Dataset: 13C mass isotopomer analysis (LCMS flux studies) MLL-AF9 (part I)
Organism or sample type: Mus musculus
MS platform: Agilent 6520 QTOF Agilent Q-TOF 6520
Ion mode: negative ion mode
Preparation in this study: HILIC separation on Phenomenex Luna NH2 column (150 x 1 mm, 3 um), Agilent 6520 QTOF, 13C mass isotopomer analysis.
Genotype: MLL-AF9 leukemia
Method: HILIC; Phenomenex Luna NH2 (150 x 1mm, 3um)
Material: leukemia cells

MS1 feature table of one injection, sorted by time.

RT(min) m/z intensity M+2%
7.38 872.557 1.5e3 -
7.38 891.584 1.3e3 -
7.38 261.054 1.3e3 -
7.38 733.537 1.3e3 -
7.41 827.575 1.4e3 -
7.41 227.103 1.4e3 -
7.41 707.524 1.3e3 -
7.41 958.569 1.2e3 -
7.43 762.512 5.0e3 -
7.43 173.092 2.5e3 -
7.43 560.478 2.4e3 -
7.43 982.570 2.2e3 -
7.43 846.645 1.8e3 -
7.43 932.557 1.8e3 -
7.43 864.563 1.3e3 -
7.45 740.530 2.7e3 -
7.45 846.567 2.6e3 -
7.45 822.544 2.1e3 -
7.45 130.083 1.3e3 -
7.45 121.031 1.3e3 -
7.46 320.124 1.5e3 -
7.48 806.505 4.8e3 -
7.48 960.572 2.0e3 -
7.48 251.104 1.7e3 -
7.50 985.574 1.8e3 -
7.51 610.486 1.5e3 -
7.53 187.101 4.0e3 -
7.53 850.494 2.7e3 70
7.53 581.147 2.4e3 -
7.53 832.520 1.9e3 -
7.53 278.113 1.7e3 -
7.53 350.031 1.2e3 -
7.55 763.526 2.8e3 -
7.56 173.091 2.3e3 -
7.56 677.521 1.6e3 -
7.56 176.043 1.2e3 -
7.58 959.568 3.8e3 -
7.58 466.166 1.6e3 -
7.58 852.584 1.4e3 -
7.58 876.506 1.3e3 -
7.58 800.544 1.2e3 -
7.60 251.101 1.9e3 -
7.61 763.519 2.8e3 -
7.61 392.117 1.8e3 -
7.63 258.920 1.5e3 -
7.63 558.464 1.2e3 -
7.65 726.520 5.7e3 -
7.65 728.538 2.7e3 -
7.65 668.598 1.8e3 -
7.65 822.544 1.7e3 -
7.65 503.174 1.2e3 -
7.66 788.526 2.7e3 -
7.66 298.989 2.0e3 -
7.66 769.533 1.4e3 -
7.66 329.093 1.3e3 -
7.68 846.578 3.2e3 -
7.68 270.977 2.0e3 -
7.68 215.071 1.5e3 -
7.70 309.081 2.5e3 -
7.70 391.286 1.6e3 -
7.70 633.512 1.3e3 -
7.71 634.520 3.6e3 -
7.71 756.528 1.7e3 -
7.71 838.535 1.6e3 -
7.71 198.989 1.6e3 -
7.73 216.067 6.0e3 -
7.73 676.458 3.9e3 -
7.73 873.567 2.3e3 -
7.73 720.496 1.9e3 -
7.73 789.532 1.5e3 -
7.75 115.021 4.1e3 -
7.75 345.092 1.5e3 -
7.76 750.555 3.2e3 -
7.76 677.536 1.5e3 -
7.76 729.530 1.2e3 -
7.78 217.117 3.2e3 -
7.78 244.130 1.8e3 -
7.80 359.114 1.4e3 -
7.81 755.535 3.7e3 -
7.81 288.984 1.4e3 -
7.81 329.095 1.3e3 -
7.81 321.076 1.2e3 -
7.83 659.576 2.0e3 -
7.83 756.528 1.9e3 -
7.83 176.040 1.6e3 -
7.85 465.160 3.5e3 -
7.85 806.530 3.0e3 -
7.85 172.958 1.9e3 -
7.85 443.231 1.4e3 -
7.85 407.154 1.3e3 -
7.86 783.504 3.3e3 -
7.86 89.024 2.4e3 -
7.86 230.985 1.2e3 -
7.88 808.520 3.1e3 -
7.88 280.982 1.2e3 -
7.90 74.024 2.7e3 -
7.90 496.190 1.9e3 -
7.90 856.602 1.4e3 -
7.90 148.991 1.4e3 -
7.91 160.060 2.2e3 -
